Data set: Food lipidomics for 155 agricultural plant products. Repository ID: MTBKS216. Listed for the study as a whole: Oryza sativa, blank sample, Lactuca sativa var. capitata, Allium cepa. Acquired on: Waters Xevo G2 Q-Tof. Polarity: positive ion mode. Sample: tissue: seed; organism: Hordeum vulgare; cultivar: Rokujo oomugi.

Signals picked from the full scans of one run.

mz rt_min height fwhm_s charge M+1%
671.485 2.84 1.1e3 10 - -
211.098 2.84 1.0e3 6 - -
311.291 2.84 6.2e2 9 - -
262.161 2.84 5.9e2 4 - -
687.473 2.84 5.9e2 5 - -
143.072 2.84 7.4e2 3 - -
171.149 2.84 1.5e3 9 - -
385.348 2.84 9.8e2 2 - -
972.613 2.84 9.7e2 1 - -
113.060 2.84 8.6e2 5 - -
239.130 2.84 7.8e2 6 - -
611.462 2.84 7.3e2 3 - -
163.131 2.84 6.4e2 2 - -
672.486 2.85 7.7e2 8 - -
253.142 2.85 6.2e2 5 - -
595.464 2.85 6.1e2 1 - -
197.114 2.85 5.8e2 3 - -
139.044 2.85 8.1e2 5 - -
518.405 2.85 5.7e2 3 - -
157.087 2.86 1.2e3 4 - -
213.148 2.86 8.7e2 11 - -
274.162 2.86 8.0e2 5 - -
244.158 2.86 7.4e2 3 - -
271.273 2.86 5.7e2 3 - -
201.113 2.86 1.4e3 4 - -
269.137 2.86 7.3e2 3 - -
115.079 2.86 7.2e2 2 - -
123.086 2.87 8.5e2 2 - -
119.090 2.87 8.3e2 4 - -
209.120 2.87 8.2e2 1 - -
255.195 2.87 6.5e2 7 - -
193.142 2.87 5.9e2 2 - -
740.489 2.87 9.0e2 1 - -
427.362 2.87 8.0e2 3 - -
155.108 2.88 1.7e3 15 - -
338.345 2.88 1.2e3 4 - -
237.181 2.88 9.2e2 1 - -
779.503 2.88 8.4e2 3 - -
836.596 2.88 7.3e2 3 - -
384.351 2.88 1.6e3 4 - -
244.154 2.88 1.1e3 10 - -
269.176 2.88 7.7e2 5 - -
134.118 2.88 6.1e2 3 - -
993.657 2.88 9.0e2 3 - -
115.075 2.88 7.3e2 3 - -
288.178 2.88 7.3e2 2 - -
814.556 2.89 1.6e3 11 - -
997.601 2.89 1.3e3 1 - -
171.102 2.89 1.1e3 12 - -
225.114 2.89 9.2e2 14 - -
137.096 2.89 9.1e2 2 - -
246.170 2.89 8.9e2 13 - -
269.245 2.89 8.5e2 4 - -
253.144 2.89 8.2e2 1 - -
153.094 2.89 6.9e2 5 - -
141.090 2.89 6.9e2 2 - -
631.505 2.89 6.4e2 2 - -
271.156 2.89 5.9e2 4 - -
237.148 2.89 7.9e2 4 - -
754.494 2.89 7.6e2 8 - -
260.150 2.90 1.3e3 11 - -
283.154 2.90 6.8e2 4 - -
144.984 2.90 1.2e3 25 - -
778.487 2.90 1.0e3 7 - -
223.135 2.90 7.4e2 17 - -
127.072 2.90 7.2e2 2 - -
229.147 2.91 1.1e3 5 - -
271.150 2.91 1.1e3 4 - -
207.169 2.91 7.3e2 2 - -
267.159 2.91 6.8e2 4 - -
288.185 2.91 6.1e2 6 - -
287.216 2.91 6.0e2 4 - -
690.500 2.92 1.4e3 4 - -
413.340 2.92 1.4e3 3 - -
408.310 2.92 1.3e3 3 - -
227.164 2.92 8.1e2 4 - -
167.072 2.92 7.0e2 9 - -
163.147 2.92 6.8e2 4 - -
149.134 2.92 6.5e2 2 - -
271.189 2.92 6.2e2 2 - -
169.085 2.93 2.0e3 2 - -
229.198 2.93 1.9e3 3 - -
689.480 2.93 1.8e3 4 - -
379.336 2.93 1.3e3 3 1 33
409.311 2.93 1.2e3 6 1 28
833.533 2.93 1.1e3 4 - -
444.379 2.93 1.0e3 2 - -
193.145 2.93 8.5e2 10 - -
209.154 2.93 8.2e2 5 - -
181.162 2.93 6.8e2 2 - -
431.380 2.93 6.8e2 2 - -
173.134 2.93 1.2e3 3 - -
427.355 2.93 9.3e2 4 - -
226.180 2.93 7.5e2 5 - -
139.078 2.93 6.1e2 8 - -
205.090 2.94 9.2e2 4 - -
992.650 2.94 9.0e2 2 - -
157.085 2.94 8.5e2 4 - -
195.126 2.94 8.0e2 10 - -
185.082 2.95 9.4e2 11 - -
229.110 2.95 7.5e2 7 - -
496.337 2.95 7.2e2 6 - -
127.076 2.95 6.5e2 8 - -
611.470 2.95 5.8e2 2 - -
173.081 2.95 5.8e2 6 - -
686.545 2.96 7.3e2 7 - -
165.091 2.96 7.2e2 5 - -
204.125 2.96 6.1e2 5 - -
181.124 2.97 7.4e2 11 - -
721.490 2.97 7.1e2 4 - -
255.121 2.97 6.3e2 8 - -
209.117 2.98 1.1e3 8 - -
215.129 2.98 8.4e2 24 - -
225.148 2.98 6.7e2 10 - -
754.508 2.98 6.2e2 4 - -
257.209 2.98 6.1e2 7 - -
269.135 2.98 5.8e2 3 - -
968.660 2.99 9.5e2 3 - -
658.509 2.99 9.0e2 4 - -
595.470 2.99 7.0e2 4 - -
271.157 2.99 6.1e2 4 - -
631.491 3.00 7.5e2 4 - -
257.139 3.00 6.5e2 7 - -
269.251 3.02 1.1e3 7 - -
407.315 3.02 6.6e2 4 - -
205.128 3.02 6.0e2 3 - -
251.189 3.02 1.3e3 3 - -
167.108 3.02 1.1e3 16 - -
205.089 3.02 8.4e2 2 - -
673.524 3.02 8.1e2 2 - -
338.339 3.02 6.9e2 8 - -
479.314 3.03 1.0e3 5 - -
267.145 3.03 9.0e2 8 - -
251.175 3.03 8.1e2 4 - -
304.178 3.03 7.8e2 2 - -
671.488 3.03 1.9e3 2 1 49
267.160 3.03 1.0e3 7 - -
197.122 3.03 1.0e3 6 - -
686.532 3.03 8.6e2 6 - -
615.486 3.04 1.2e3 7 - -
274.167 3.04 1.1e3 13 - -
129.101 3.04 1.0e3 2 - -
686.560 3.04 7.8e2 5 - -
747.547 3.04 7.5e2 3 - -
714.511 3.04 1.8e3 2 1 51
818.585 3.04 1.6e3 2 - -
392.287 3.04 1.4e3 1 - -
201.110 3.04 1.0e3 3 - -
631.498 3.04 9.7e2 6 - -
141.092 3.04 9.3e2 9 - -
756.512 3.04 9.2e2 3 - -
237.111 3.04 8.1e2 4 - -
972.611 3.04 1.2e3 2 - -
153.091 3.04 9.9e2 5 - -
376.347 3.04 7.7e2 2 - -
754.519 3.04 7.3e2 2 1 65
381.293 3.05 1.2e3 2 - -
157.087 3.05 1.1e3 6 - -
595.471 3.05 8.0e2 1 - -
671.481 3.05 1.7e3 3 - -
791.558 3.05 1.7e3 3 - -
359.315 3.05 1.1e3 1 - -
157.091 3.05 1.0e3 1 - -
139.050 3.05 7.6e2 22 - -
225.153 3.05 7.2e2 4 - -
381.303 3.06 1.4e3 1 - -
171.104 3.06 7.6e2 6 - -
288.183 3.06 6.9e2 2 - -
813.560 3.06 5.8e2 2 - -
687.486 3.06 1.1e3 2 - -
201.115 3.06 1.0e3 40 - -
502.415 3.06 8.5e2 6 - -
798.587 3.06 6.9e2 3 - -
304.175 3.06 6.5e2 2 - -
819.587 3.07 8.9e2 4 1 72
274.162 3.07 8.6e2 6 - -
311.296 3.07 5.9e2 12 - -
479.304 3.07 5.9e2 2 - -
188.959 3.07 1.8e3 11 - -
791.565 3.07 1.4e3 2 - -
229.143 3.07 1.2e3 26 - -
714.490 3.07 1.1e3 2 - -
255.118 3.07 8.8e2 3 - -
253.147 3.07 8.6e2 2 - -
146.982 3.07 8.4e2 12 - -
229.107 3.07 7.3e2 1 - -
276.144 3.07 6.8e2 2 - -
493.421 3.07 5.8e2 2 - -
658.517 3.08 9.5e2 2 - -
682.531 3.08 8.5e2 3 - -
251.127 3.08 7.3e2 3 - -
199.097 3.08 6.9e2 63 - -
213.106 3.08 1.3e3 4 - -
381.346 3.08 1.3e3 2 - -
205.086 3.08 1.2e3 33 - -
225.111 3.08 1.0e3 3 - -
209.115 3.08 9.8e2 2 - -
818.595 3.08 7.9e2 5 - -
831.577 3.08 7.9e2 2 - -
197.151 3.08 7.7e2 5 - -
